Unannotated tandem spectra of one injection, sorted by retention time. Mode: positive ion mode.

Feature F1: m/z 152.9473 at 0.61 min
130.0169 (100), 102.0221 (48), 107.0010 (22), 112.0065 (13), 84.0116 (11), 88.9904 (11), 148.0275 (10), 120.0327 (8), 108.9613 (5), 107.0855 (5)

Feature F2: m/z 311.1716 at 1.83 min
293.1616 (100), 311.1690 (64), 122.0714 (45), 123.0792 (24), 263.1506 (6), 294.1406 (6), 266.1483 (5), 275.1400 (4), 206.1176 (4), 293.1095 (4)

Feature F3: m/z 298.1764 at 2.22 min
164.1072 (100), 235.1082 (46), 239.1392 (40), 136.0620 (27), 281.1469 (18), 186.1127 (16), 280.1913 (15), 203.0814 (14), 253.1196 (13), 179.1186 (13), 281.1118 (13), 180.1020 (11), 193.0975 (10), 263.1292 (10)

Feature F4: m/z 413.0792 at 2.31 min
97.0285 (100), 139.0391 (67), 413.0797 (14), 261.0110 (6), 321.0316 (6)

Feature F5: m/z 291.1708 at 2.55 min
273.1601 (100), 255.1495 (81), 291.1729 (57), 240.1260 (36), 226.1104 (35), 273.1247 (11), 227.1195 (6), 245.1284 (4)

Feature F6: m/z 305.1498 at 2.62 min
305.1538 (100), 259.1447 (52), 129.0184 (16), 185.0815 (6), 287.1385 (5), 287.1665 (4), 111.0805 (3), 83.0493 (2)

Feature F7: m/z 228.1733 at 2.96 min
100.1122 (100), 101.1155 (91), 210.1684 (63)

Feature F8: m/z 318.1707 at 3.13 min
318.1719 (100), 81.0702 (8), 123.0806 (7), 109.0651 (7), 237.1306 (7), 300.1619 (6), 265.1454 (6), 151.0755 (6), 215.1061 (5), 189.0909 (4), 83.0496 (4), 149.0963 (4), 300.1299 (4), 233.1177 (4)

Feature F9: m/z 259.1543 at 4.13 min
113.0598 (100), 133.1013 (90), 93.0700 (89), 81.0701 (80), 95.0493 (64), 131.0705 (61), 169.1225 (59), 105.0701 (56), 83.0494 (55), 85.0650 (55), 107.0857 (43), 151.1119 (42), 95.0856 (40), 91.0543 (37)

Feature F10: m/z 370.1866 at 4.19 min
335.1488 (100), 317.1380 (63), 353.1596 (59), 289.1432 (38), 271.1326 (30), 335.1124 (30), 299.1276 (23), 353.1226 (23), 229.1227 (18), 243.1384 (17), 317.1747 (15), 307.1541 (15), 143.0706 (15), 307.1177 (13)

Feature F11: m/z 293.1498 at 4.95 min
188.1072 (100), 293.1477 (62), 130.0501 (49), 105.0700 (49), 122.0966 (41), 276.1235 (38), 164.0708 (37), 233.1310 (33), 275.1365 (27), 230.1180 (26), 248.1284 (23), 247.1432 (21), 84.0446 (14), 205.1363 (14)

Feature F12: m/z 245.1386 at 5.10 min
125.0963 (100), 97.1013 (66), 189.1126 (53), 227.1278 (40), 107.0856 (34), 171.1019 (27), 85.0649 (24), 157.1014 (21), 135.0804 (20), 83.0856 (19), 81.0700 (18), 168.1100 (17), 93.0700 (17), 123.0805 (17)

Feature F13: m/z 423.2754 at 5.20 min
89.0599 (100), 133.0861 (59), 177.1124 (22), 102.0677 (14), 80.0547 (13), 87.0442 (12), 124.0809 (8), 155.0991 (8), 199.1259 (8), 221.1386 (7), 283.1754 (4), 146.0939 (4)

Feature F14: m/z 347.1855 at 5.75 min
263.1282 (100), 347.1886 (68), 245.1174 (46), 135.0806 (42), 227.1068 (35), 329.1762 (34), 185.0965 (23), 123.0807 (23), 199.1118 (22), 161.0962 (22), 95.0856 (20), 107.0856 (19), 149.0965 (19), 311.1647 (18)

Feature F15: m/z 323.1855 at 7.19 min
323.1810 (100), 305.1753 (65), 209.0811 (52), 287.1646 (38), 107.0857 (34), 247.1333 (31), 259.1698 (30), 159.1171 (27), 119.0857 (27), 245.1540 (27), 227.1431 (26), 121.1013 (25), 145.1013 (25), 305.1386 (25)

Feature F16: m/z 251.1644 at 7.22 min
251.1628 (100), 233.1539 (63), 191.1433 (25), 109.1014 (24), 173.1327 (24), 99.0442 (24), 133.1013 (22), 107.0857 (16), 131.0857 (15), 175.1121 (15), 189.1276 (14), 105.0700 (13), 147.1171 (13), 233.1187 (12)

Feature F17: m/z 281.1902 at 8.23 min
281.1923 (100), 221.1330 (38), 225.1280 (30), 119.0857 (30), 197.1327 (28), 105.0700 (27), 81.0701 (26), 95.0857 (26), 245.1542 (24), 263.1648 (24), 147.1171 (24), 107.0856 (24), 93.0701 (23), 123.0808 (23)

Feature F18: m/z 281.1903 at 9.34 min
281.1922 (100), 253.1955 (25), 197.1327 (24), 95.0856 (22), 107.0856 (21), 81.0702 (19), 119.0857 (19), 221.1329 (18), 157.1013 (17), 109.1013 (17), 145.1013 (17), 121.1013 (17), 171.1169 (17), 225.1304 (17)

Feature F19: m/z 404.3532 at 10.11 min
404.3545 (100), 85.0286 (87), 87.0327 (35), 86.0319 (34), 345.2810 (10), 88.0361 (8)

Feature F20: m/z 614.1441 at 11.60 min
91.0575 (100), 299.0621 (80), 359.0292 (73), 223.0640 (64), 418.9959 (61), 167.0557 (61), 344.9769 (55), 225.0433 (51), 415.0368 (45), 149.0452 (44), 475.0045 (30), 357.0479 (22), 227.0220 (16), 563.0750 (16)

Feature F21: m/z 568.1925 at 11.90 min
299.0622 (100), 237.0796 (91), 355.0705 (73), 285.0101 (33), 91.0575 (33), 223.0639 (27), 371.1029 (24), 167.0557 (17), 225.0430 (17), 359.0295 (15), 281.0512 (12), 373.0794 (11), 149.0458 (10), 415.0382 (9)

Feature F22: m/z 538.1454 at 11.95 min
299.0623 (100), 223.0640 (77), 225.0434 (48), 281.0514 (13), 227.0227 (11), 167.0557 (8), 149.0451 (6), 418.9963 (6), 91.0576 (6), 297.0826 (5), 282.2780 (5)

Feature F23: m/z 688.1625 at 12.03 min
91.0575 (100), 355.0703 (86), 418.9957 (73), 299.0621 (68), 167.0557 (43), 344.9777 (36), 359.0289 (35), 415.0366 (35), 285.0101 (34), 223.0637 (32), 225.0433 (29), 149.0450 (25), 489.0556 (20), 239.0953 (17)

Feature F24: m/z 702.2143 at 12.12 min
355.0703 (100), 91.0575 (75), 359.0289 (65), 299.0620 (63), 285.0100 (59), 223.0639 (45), 225.0432 (31), 429.0891 (30), 371.1016 (30), 167.0556 (24), 268.9786 (15), 149.0450 (14), 373.0810 (12), 281.0513 (10)

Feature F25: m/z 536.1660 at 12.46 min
299.0621 (100), 167.0557 (27), 149.0451 (21), 344.9771 (16), 281.0514 (15), 91.0575 (14), 415.0373 (12), 359.0291 (9), 239.0952 (8), 283.0307 (8), 225.0433 (5), 223.0639 (5)

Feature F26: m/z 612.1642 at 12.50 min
299.0622 (100), 355.0705 (28), 223.0641 (23), 225.0433 (20), 281.0515 (14), 297.0834 (12), 285.0100 (9), 283.0306 (6), 227.0228 (5), 91.0575 (5)

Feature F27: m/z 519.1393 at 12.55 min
299.0622 (100), 167.0557 (27), 149.0451 (22), 344.9774 (21), 91.0575 (19), 281.0516 (12), 283.0306 (9), 415.0374 (9), 239.0952 (9), 359.0287 (7), 238.2167 (7), 225.0432 (5)

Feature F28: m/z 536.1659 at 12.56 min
299.0621 (100), 167.0556 (28), 149.0450 (23), 281.0514 (18), 344.9769 (17), 91.0575 (13), 415.0372 (11), 359.0290 (8), 239.0952 (8), 283.0308 (8), 225.0432 (5), 223.0639 (5), 221.0847 (4)

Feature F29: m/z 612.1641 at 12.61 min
299.0622 (100), 355.0705 (45), 223.0640 (32), 225.0434 (31), 285.0100 (17), 281.0514 (14), 91.0575 (13), 297.0829 (12), 227.0229 (7), 283.0308 (7), 373.0813 (4), 268.9780 (4)

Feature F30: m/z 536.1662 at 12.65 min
299.0622 (100), 167.0557 (26), 149.0451 (19), 344.9770 (17), 281.0515 (16), 415.0375 (13), 91.0575 (12), 359.0289 (9), 239.0953 (8), 283.0305 (6), 503.1086 (5), 225.0434 (5)

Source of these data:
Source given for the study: environmental samples
Mass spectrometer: Q Exactive
Study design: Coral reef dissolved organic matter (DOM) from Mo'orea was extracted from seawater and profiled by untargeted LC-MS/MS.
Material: seawater DOM (PPL extract)
Setting: coral reef, Mo'orea
Method: Q Exactive LC-MS/MS, PPL extract
Study: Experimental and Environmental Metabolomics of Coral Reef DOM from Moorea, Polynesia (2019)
